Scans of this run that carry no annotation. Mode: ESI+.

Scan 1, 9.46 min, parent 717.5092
717.509 100
715.522 15
715.463 7
714.561 6
648.506 5
588.446 4
463.308 4
461.277 7
461.218 5
451.331 5
451.294 5
450.210 4
449.284 5
437.298 6
433.220 4
395.216 6
378.244 5
364.242 4
362.909 4
336.181 11
335.179 51
335.133 7
327.229 12
325.212 6
321.242 5
321.199 4
317.246 4
299.202 12
297.173 11
287.195 6
243.936 4
226.949 8
225.113 6
200.945 5
174.945 7
155.036 4

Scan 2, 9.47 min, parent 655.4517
653.527 12
653.488 11
653.427 6
652.519 9
652.469 9
615.508 9
589.469 15
588.472 43
587.468 100
587.323 7
585.459 6
375.214 6
365.261 8
363.184 7
359.211 13
351.248 42
349.228 8
335.226 5
333.241 8
322.231 20
321.244 43
320.170 7
305.142 6
299.190 7
282.204 6
275.197 9
235.132 8
226.958 11
216.924 21
200.954 6
177.124 9
158.967 9
111.046 6
109.094 6

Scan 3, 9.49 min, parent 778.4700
778.467 100
776.565 6
776.488 7
775.574 13
775.506 8
708.503 4
699.568 5
575.479 4
573.448 5
561.418 4
534.357 3
527.253 8
525.228 12
524.238 67
521.181 4
519.364 4
436.841 3
428.155 4
404.903 5
397.169 4
382.213 4
377.261 5
368.877 4
336.927 6
309.204 3
251.205 4
226.947 6
219.220 4
216.925 8
200.952 14
158.959 5
148.006 6
146.982 4
130.158 3

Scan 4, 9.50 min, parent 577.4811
577.475 72
575.464 100
575.317 5
574.467 7
574.418 6
349.282 6
348.204 7
347.247 5
335.238 11
334.230 11
333.233 33
332.222 6
331.208 5
327.228 6
325.211 7
321.238 36
321.189 7
320.238 10
319.226 85
319.145 4
305.212 10
305.171 5
299.198 7
297.175 14
291.195 7
257.250 5
211.091 6
211.055 12
197.087 4
167.067 6
135.002 5
123.075 6

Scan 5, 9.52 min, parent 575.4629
573.461 12
573.424 13
545.383 5
343.221 5
337.230 4
335.249 9
334.234 9
334.205 5
333.235 35
331.220 7
325.201 6
321.240 28
320.225 17
320.190 6
319.223 100
318.206 9
317.203 21
305.193 7
297.191 5
289.149 8
244.173 4
205.037 7
201.961 6
200.941 11
135.011 5

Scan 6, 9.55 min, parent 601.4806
601.481 100
599.453 17
569.466 6
535.420 8
394.849 6
360.249 5
349.242 9
349.207 6
348.261 7
347.252 24
347.211 16
346.236 6
345.240 31
335.256 13
333.230 23
331.206 9
327.236 5
322.237 9
321.198 7
320.222 8
319.220 50
317.205 15
317.174 6
307.230 7
305.216 7
303.189 10
294.204 7
293.196 20
270.979 5
258.910 7
226.956 28
209.114 6
200.952 49
190.898 8
159.974 7
158.964 14

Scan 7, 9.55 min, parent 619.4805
619.483 100
617.489 29
617.401 11
616.512 8
616.468 10
558.023 12
557.965 9
550.462 11
549.451 27
540.002 43
477.987 12
475.963 7
413.973 7
393.976 9
377.260 12
364.258 21
363.248 60
351.954 13
351.248 19
349.235 7
337.224 9
335.223 17
331.218 10
325.221 9
323.215 21
321.236 14
309.197 9
303.190 15
297.200 8
277.169 11
239.131 18
239.092 9
226.945 11
209.106 13
209.081 12
167.066 17

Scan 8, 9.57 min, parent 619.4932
617.477 77
617.379 32
616.498 42
558.000 39
550.421 40
549.446 34
549.376 22
540.010 100
539.950 29
477.990 47
475.990 27
455.994 24
393.971 25
377.250 21
364.247 23
363.251 83
361.233 46
349.237 37
336.225 24
335.221 28
333.239 18
331.225 30
324.259 23
324.219 34
323.208 27
322.241 41
321.234 27
309.178 26
303.188 51
297.181 21
255.095 19
253.135 23
239.126 42
218.923 21
167.065 18
135.007 21

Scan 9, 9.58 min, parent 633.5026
633.499 60
631.494 41
631.320 3
630.537 3
586.491 3
562.455 3
430.912 3
405.295 6
379.266 7
378.270 32
377.264 100
367.258 3
363.245 4
362.911 6
352.264 3
351.262 5
351.106 4
350.238 5
349.241 8
349.219 8
347.215 7
347.189 5
345.235 3
323.215 3
305.211 4
292.193 4
291.198 5
277.179 18
268.111 7
265.109 4
244.972 3
237.143 13
226.952 55
209.109 7
175.144 4
158.963 28

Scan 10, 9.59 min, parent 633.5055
633.499 33
631.486 20
630.488 2
592.408 2
563.461 2
405.291 3
379.273 4
378.264 25
377.261 100
377.172 4
375.250 6
362.928 3
353.203 2
349.241 4
348.220 4
347.225 4
337.229 2
325.198 2
321.238 2
306.217 2
305.214 4
294.860 3
277.176 11
267.052 3
240.086 3
237.143 12
226.949 48
226.910 3
224.137 2
217.192 2
209.117 6
209.088 3
200.946 4
195.095 2
167.074 2
158.966 19

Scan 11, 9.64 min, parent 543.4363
541.434 2
304.233 4
303.221 3
303.197 3
291.215 5
290.219 18
289.213 100
289.143 3
284.293 2
277.208 6
269.079 3
256.269 3
226.951 4
200.952 38
191.180 3
147.115 2
135.005 4
134.987 3

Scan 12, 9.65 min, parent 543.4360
543.435 12
498.111 2
336.929 2
321.247 1
317.239 2
311.289 3
304.230 3
303.236 3
291.230 3
290.216 20
290.171 3
289.212 100
283.289 2
283.246 2
278.204 1
277.212 9
277.165 2
272.726 1
256.264 3
235.195 2
226.921 3
217.190 2
216.921 2
200.952 16
158.958 3
147.127 2
135.004 2
107.064 2
97.103 2

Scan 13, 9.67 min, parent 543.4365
543.433 10
541.446 2
317.238 2
311.297 2
303.228 3
290.218 21
289.213 100
289.108 1
284.298 1
278.215 3
277.215 10
226.946 1
217.200 2
216.150 1
200.949 12
200.917 2
184.891 1
135.004 2
133.095 1
95.086 2

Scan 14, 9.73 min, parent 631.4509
631.449 8
629.501 7
565.470 7
564.462 30
563.463 100
561.465 3
378.267 3
377.260 17
366.268 3
365.268 4
363.239 3
351.224 2
350.228 3
349.232 14
347.234 2
338.216 2
337.235 7
321.235 5
309.193 4
305.207 3
302.219 3
301.216 3
295.184 2
293.199 2
273.184 4
254.142 2
253.145 7
249.143 2
226.950 18
209.114 12
209.082 2
200.948 4
189.159 2
167.071 2
158.966 4
158.955 3

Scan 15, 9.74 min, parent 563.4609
563.462 100
561.453 39
305.203 13
226.954 42
197.080 8
176.975 4
158.965 21

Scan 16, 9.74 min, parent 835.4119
833.608 7
833.498 1
832.641 2
832.544 1
831.598 1
779.400 1
775.614 1
768.363 1
767.454 3
766.468 3
563.466 2
563.430 1
377.250 1
362.918 3
357.078 2
354.904 1
326.910 2
294.939 10
228.951 1
227.956 3
226.950 100
226.895 2
218.907 1
216.925 1
184.067 2
158.963 47

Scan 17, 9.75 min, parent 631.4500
629.512 3
629.473 3
565.442 5
564.464 33
563.464 100
378.281 2
378.264 2
377.263 22
377.204 2
375.242 3
365.265 3
363.246 5
351.249 3
350.234 5
349.232 14
348.228 2
347.239 2
347.206 2
346.241 3
338.239 2
337.230 6
321.226 5
319.225 3
305.202 2
301.215 2
277.169 2
273.181 2
253.143 4
253.127 3
253.097 2
237.147 2
226.949 8
209.114 8
189.048 2
167.065 3
158.962 4

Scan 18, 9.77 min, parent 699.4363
697.506 3
635.467 9
633.522 4
570.465 3
565.474 9
565.368 3
564.465 30
564.403 10
563.462 100
563.306 5
542.421 3
349.242 8
329.367 4
301.197 4
295.221 3
226.955 18
226.921 5
200.951 4
158.962 20
155.034 4

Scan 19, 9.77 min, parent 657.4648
655.553 3
655.485 3
655.419 2
654.460 3
592.498 7
591.495 13
591.402 2
590.483 44
590.390 6
590.283 2
589.476 100
587.367 2
521.401 2
401.258 3
391.283 5
379.271 2
378.261 4
377.265 10
375.255 3
351.249 2
335.259 2
307.228 5
305.190 2
299.207 2
289.974 2
260.927 2
249.143 2
226.955 4
216.925 3
195.103 2

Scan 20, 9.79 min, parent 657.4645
653.428 1
592.490 3
592.450 2
591.479 14
591.438 5
591.376 1
590.691 1
590.480 46
590.347 2
589.476 100
589.336 3
580.900 1
403.273 4
399.262 1
391.285 2
378.287 3
378.244 2
377.261 11
375.247 4
373.225 2
371.272 1
349.239 2
335.242 2
307.197 1
303.218 2
301.207 2
289.219 3
285.133 2
285.078 1
277.177 3
273.169 2
216.917 1
147.072 1

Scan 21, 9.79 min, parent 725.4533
704.454 1
703.442 2
687.447 8
686.437 50
686.279 2
685.432 100
685.198 1
591.485 4
590.482 14
589.478 31
589.357 2
226.953 1
158.965 1

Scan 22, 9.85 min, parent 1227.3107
1227.307 100
1225.308 86
1225.194 17
1225.125 12
1224.926 5
687.440 8
686.433 12
685.439 14
685.381 9
623.445 5
559.459 6
558.475 7
548.835 5
498.898 7
447.125 6
430.920 5
429.078 7
420.883 5
374.098 5
373.103 9
362.924 9
362.886 5
359.028 5
356.067 14
355.078 5
355.054 6
226.948 24
224.244 5

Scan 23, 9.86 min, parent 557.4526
557.451 18
317.239 12
305.215 5
304.236 27
303.229 100
303.126 7
291.222 5
290.204 12
289.209 41
286.989 4
277.208 11
275.199 5
263.150 5
226.951 11
218.912 7
217.199 6
217.097 4
216.926 11
216.908 7
214.180 5
158.968 11
137.094 6
107.949 5
107.090 6

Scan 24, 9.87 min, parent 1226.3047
1226.293 100
955.768 6
815.505 11
687.434 6
686.359 6
685.436 8
617.538 8
589.481 8
559.459 10
558.458 12
558.289 6
557.464 10
504.101 6
498.904 9
488.884 7
431.086 6
431.040 7
430.897 8
430.082 11
429.102 9
429.078 7
374.116 7
374.078 14
372.112 7
371.088 9
362.932 10
360.033 9
359.031 12
356.077 11
355.068 25
299.347 6
299.067 7
299.044 7
252.941 7
228.022 7
226.953 18

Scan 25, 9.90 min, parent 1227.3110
1227.311 100
1225.309 94
1225.155 14
1036.941 5
1020.481 5
816.468 8
815.505 7
766.470 5
686.437 6
633.533 5
589.476 7
566.913 6
561.444 5
558.454 8
550.975 6
472.905 5
430.920 20
404.917 7
373.102 6
371.096 7
362.921 19
362.890 8
358.066 8
357.072 9
357.008 5
355.055 13
354.907 7
336.935 9
300.047 6
227.958 5
226.944 33
226.913 5
226.882 5
218.918 11
158.966 5
133.013 5

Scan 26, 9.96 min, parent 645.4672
645.465 6
643.542 11
643.504 6
579.491 10
578.480 51
577.479 100
577.379 8
391.277 9
389.246 5
387.244 5
379.287 3
377.297 6
364.256 5
363.239 9
351.245 12
351.214 6
349.253 7
348.254 3
333.233 4
321.219 6
280.144 4
237.081 4
209.113 6
200.960 5
183.064 4
167.040 4
161.141 4

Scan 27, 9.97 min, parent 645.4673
643.556 4
643.503 6
642.504 3
642.394 3
580.465 3
579.491 12
578.484 35
578.387 2
577.479 100
448.874 2
419.281 2
418.306 3
417.301 2
417.259 3
389.271 4
388.259 4
379.277 4
377.292 4
363.251 8
362.228 3
361.208 3
352.251 3
351.250 8
337.227 3
321.232 4
301.180 3
293.213 5
293.108 3
279.119 4
222.112 3
158.959 3

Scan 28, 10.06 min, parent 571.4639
571.458 19
318.241 22
318.192 5
317.243 100
317.173 7
306.245 5
304.232 6
303.221 7
290.213 10
289.208 47
284.268 9
277.205 13
226.952 12
200.953 11
198.978 5
158.966 7

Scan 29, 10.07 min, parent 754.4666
754.464 71
752.436 4
689.510 5
616.495 6
615.499 4
571.544 4
551.498 4
551.411 4
528.268 9
527.249 26
526.258 100
526.192 10
526.147 7
351.243 5
347.979 4
226.947 10
216.921 7
204.044 4
169.027 5
160.944 4
158.965 9
148.001 5
107.960 4

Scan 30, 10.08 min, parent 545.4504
545.448 11
445.873 1
319.218 3
318.246 3
318.218 3
317.242 30
304.219 2
303.226 6
291.213 2
290.216 20
289.209 100
289.129 4
279.232 1
277.209 1
265.226 1
251.195 3
245.228 1
226.945 1
218.194 1
217.195 2
191.181 1
175.149 1
165.120 2
151.109 2
149.012 1
147.116 1
135.004 4
133.102 5
105.072 2
95.084 1

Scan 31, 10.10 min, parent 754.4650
754.468 59
752.587 5
687.540 3
620.591 4
619.483 3
550.453 3
528.263 6
527.263 23
526.260 100
526.090 4
289.189 4
226.955 5
216.923 3
212.198 3
200.949 5
175.034 3
158.964 8
158.931 3
117.094 3

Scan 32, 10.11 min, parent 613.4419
611.466 5
610.447 6
546.473 10
546.431 7
545.451 9
545.411 8
545.289 7
544.277 8
332.229 6
331.216 9
318.252 10
317.243 8
290.220 14
289.211 100
289.092 5
270.974 5
226.947 12
216.928 5
200.947 8
136.993 6
135.002 13

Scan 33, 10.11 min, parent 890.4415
887.522 6
855.605 5
825.442 5
822.657 8
757.469 5
756.480 13
755.467 24
755.411 13
754.462 100
617.509 7
528.262 6
527.250 9
526.256 23
498.139 6
404.903 5
362.943 5
313.991 5
291.191 5
284.900 6
274.888 6
226.948 39
216.926 8
195.035 6
158.963 8

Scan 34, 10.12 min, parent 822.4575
820.607 5
819.554 4
757.479 6
756.485 11
756.442 9
755.572 5
755.463 37
755.405 10
754.468 100
754.293 5
617.498 4
556.381 4
527.258 5
526.248 38
480.261 4
419.025 4
362.899 4
284.960 4
274.174 4
226.951 18
226.922 6
190.929 4
158.965 16

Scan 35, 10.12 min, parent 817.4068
815.608 10
815.564 9
815.497 16
814.589 8
755.459 5
754.464 17
754.399 7
753.579 6
587.439 6
561.400 6
551.389 5
527.236 5
526.263 12
523.361 11
378.915 7
317.234 5
290.216 8
289.207 23
270.981 11
270.937 6
227.950 11
226.950 100
225.105 6
216.925 9
200.955 6
176.077 6
160.003 5
158.964 41
158.941 6
134.995 11
134.014 6

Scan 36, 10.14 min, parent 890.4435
888.654 5
887.685 4
887.544 4
886.681 5
823.608 4
822.581 6
819.637 4
757.471 6
756.473 11
756.410 4
755.468 38
755.415 9
754.461 100
754.363 6
527.263 8
527.212 5
526.254 20
526.217 13
526.164 8
363.230 5
363.195 4
362.926 6
338.114 4
336.119 4
293.228 4
243.931 5
226.951 41
226.919 4
216.923 5
216.893 4
168.109 4
158.962 15

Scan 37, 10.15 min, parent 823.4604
757.461 5
756.445 16
755.468 30
755.365 6
754.468 100
754.206 3
753.447 3
685.424 4
542.254 3
528.268 3
528.162 3
527.255 9
526.255 41
484.322 4
423.224 3
371.188 3
347.333 3
345.865 3
309.183 4
305.246 3
304.125 3
277.064 3
271.116 3
264.270 3
226.953 19
158.960 10
146.971 3

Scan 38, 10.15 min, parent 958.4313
956.739 5
825.465 4
823.409 5
822.423 5
785.591 6
757.435 5
756.474 15
755.469 40
755.363 6
754.463 100
754.367 14
753.429 6
617.475 4
527.250 6
526.256 6
488.871 4
455.308 4
359.957 4
289.197 6
285.923 4
227.944 5
226.949 30
216.924 8
200.952 5
158.966 12
158.947 7

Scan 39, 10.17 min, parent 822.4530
756.504 8
756.451 14
756.400 5
755.464 33
755.362 4
754.465 100
754.262 2
570.319 2
528.261 2
527.239 8
527.172 2
526.256 34
526.196 9
294.937 3
289.221 3
226.945 6
225.049 2
200.925 2
164.157 2
158.958 5

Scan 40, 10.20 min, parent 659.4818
656.479 2
616.492 2
593.500 13
592.496 46
592.422 6
591.495 100
591.327 4
589.491 2
431.321 4
431.273 2
393.298 4
379.260 4
378.269 4
377.260 5
365.256 2
335.249 2
323.161 2
302.202 2
301.203 5
294.915 2
289.197 2
218.912 2
95.080 2

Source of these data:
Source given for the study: animalia
Acquired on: maXis
Preparation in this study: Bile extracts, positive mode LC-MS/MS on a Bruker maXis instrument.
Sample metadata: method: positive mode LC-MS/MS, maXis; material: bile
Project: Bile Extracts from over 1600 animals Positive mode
